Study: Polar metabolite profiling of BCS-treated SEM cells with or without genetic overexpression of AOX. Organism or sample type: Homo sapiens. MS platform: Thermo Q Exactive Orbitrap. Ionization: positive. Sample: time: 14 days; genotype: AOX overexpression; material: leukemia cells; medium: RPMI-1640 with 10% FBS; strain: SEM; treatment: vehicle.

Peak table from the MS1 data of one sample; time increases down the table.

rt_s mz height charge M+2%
588 132.121 2.3e5 - -
588 80.973 2.3e5 - -
588 170.096 2.2e5 - -
588 159.185 2.0e5 - -
588 250.987 2.0e5 - -
588 116.034 1.5e5 - -
588 166.062 1.3e5 - -
588 444.377 1.3e5 - -
588 123.091 6.1e4 - -
590 184.057 4.5e5 - -
590 298.095 2.5e5 - -
590 186.052 2.1e5 - -
590 269.099 1.9e5 - -
590 95.101 9.2e4 - -
590 87.104 7.8e4 - -
590 157.133 7.6e4 - -
590 70.065 7.4e4 - -
590 166.026 7.2e4 - -
591 263.049 2.2e5 - -
591 713.113 1.1e5 - -
591 74.023 5.4e4 - -
593 710.110 5.1e5 1 20
593 398.079 2.5e5 - -
593 76.458 1.5e5 - -
593 336.138 1.1e5 - -
593 462.145 7.5e4 - -
593 128.070 7.0e4 - -
594 321.091 4.0e5 - -
594 184.005 4.0e5 - -
594 161.164 1.4e5 - -
594 178.122 1.4e5 - -
594 748.092 8.8e4 - -
594 299.111 6.5e4 - -
594 721.500 5.9e4 - -
594 95.060 5.8e4 - -
596 172.071 1.7e5 - -
596 202.180 1.0e5 - -
596 177.033 8.9e4 - -
596 229.198 8.5e4 - -
596 293.195 8.1e4 - -
